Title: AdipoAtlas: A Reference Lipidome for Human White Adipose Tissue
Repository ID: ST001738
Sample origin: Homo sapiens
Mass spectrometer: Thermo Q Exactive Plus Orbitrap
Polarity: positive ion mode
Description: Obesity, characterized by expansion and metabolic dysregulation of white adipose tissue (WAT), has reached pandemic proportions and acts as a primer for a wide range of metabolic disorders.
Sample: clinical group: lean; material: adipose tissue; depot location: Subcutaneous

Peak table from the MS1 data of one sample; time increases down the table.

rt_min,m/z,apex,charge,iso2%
42.63,118.087,1.7e6,-,-
42.67,144.982,2.1e7,-,-
42.67,214.084,2.4e6,-,-
42.68,125.986,1.9e6,-,-
42.69,159.011,2.5e6,-,-
42.69,166.011,1.6e6,-,-
42.71,158.027,2.6e7,-,-
42.71,103.956,6.0e6,-,-
42.71,105.954,2.9e6,-,-
42.71,177.055,2.1e6,-,-
42.72,144.982,2.2e7,1,-
42.72,406.329,3.4e6,-,-
42.76,100.076,4.1e6,-,-
42.81,125.986,2.1e6,-,-
42.82,141.000,8.0e6,-,-
42.82,149.023,3.5e6,-,-
42.85,146.980,1.1e7,-,-
42.85,105.954,2.8e6,-,-
42.85,158.027,2.5e7,1,-
42.87,103.956,5.6e6,-,-
42.87,199.189,2.0e6,-,-
42.87,125.986,1.9e6,-,-
42.91,159.011,2.0e6,-,-
42.92,158.027,2.6e7,-,-
42.93,144.982,2.4e7,-,-
42.93,146.980,1.0e7,1,-
42.93,103.956,6.0e6,-,-
42.94,105.954,2.7e6,-,-
42.94,159.011,2.3e6,-,-
42.94,125.986,1.9e6,-,-
42.95,214.084,2.2e6,-,-
42.96,177.055,2.3e6,-,-
42.97,145.017,2.5e6,-,-
42.97,149.023,3.4e6,-,-
42.99,159.011,2.4e6,-,-
43.02,103.956,6.0e6,-,-
43.03,146.980,1.0e7,-,-
43.03,214.084,1.9e6,-,-
43.04,105.954,2.7e6,-,-
43.07,158.027,2.6e7,-,-
43.09,105.954,2.5e6,-,-
43.09,214.084,1.9e6,-,-
43.09,125.986,1.8e6,-,-
43.11,141.000,7.8e6,-,-
43.13,105.954,2.8e6,1,-
43.14,212.074,2.1e6,-,-
43.15,158.027,2.5e7,-,-
43.15,144.982,2.3e7,-,-
43.17,214.085,2.0e6,-,-
43.18,144.982,2.4e7,-,-
43.18,198.185,1.4e7,-,-
43.18,164.013,3.8e6,-,-
43.18,166.011,1.7e6,1,-
43.22,149.023,3.4e6,-,-
43.23,103.956,6.1e6,-,-
43.23,105.954,2.7e6,-,-
43.23,158.027,2.7e7,-,-
43.24,216.085,1.5e7,-,-
43.24,149.023,3.6e6,-,-
43.26,105.954,2.7e6,-,-
43.26,214.085,2.0e6,-,-
43.27,103.956,5.9e6,-,-
43.27,145.017,2.7e6,-,-
43.28,177.055,2.2e6,-,-
43.29,158.027,2.6e7,-,-
43.29,141.000,8.0e6,-,-
43.29,214.095,2.3e6,-,-
43.31,125.986,2.0e6,-,-
43.32,214.084,2.3e6,-,-
43.33,177.055,2.2e6,-,-
43.34,149.023,3.4e6,-,-
43.36,100.076,4.1e6,-,-
43.36,105.954,2.7e6,-,-
43.40,103.956,5.6e6,-,-
43.41,158.027,2.5e7,-,-
43.42,214.084,2.9e6,-,-
43.42,214.094,1.8e6,-,-
43.43,158.027,2.5e7,-,-
43.46,198.185,1.5e7,-,-
43.47,158.027,2.5e7,-,-
43.48,149.023,3.5e6,-,-
43.48,141.001,7.9e6,-,-
43.48,212.074,2.1e6,-,-
43.49,100.076,4.0e6,-,-
43.51,164.013,3.6e6,-,-
43.51,159.011,2.3e6,-,-
43.52,149.023,3.1e6,-,-
43.54,159.030,1.8e6,-,-
43.55,103.956,6.4e6,-,-
43.55,105.954,2.7e6,-,-
43.55,146.980,1.1e7,-,-
43.56,144.982,2.4e7,-,-
43.58,125.986,2.0e6,-,-
43.59,158.027,2.7e7,-,-
43.59,141.001,8.1e6,-,-
43.59,105.954,2.9e6,-,-
43.59,177.055,2.2e6,-,-
43.60,146.980,1.1e7,-,-
43.60,100.076,4.0e6,-,-
43.62,105.954,2.9e6,-,-
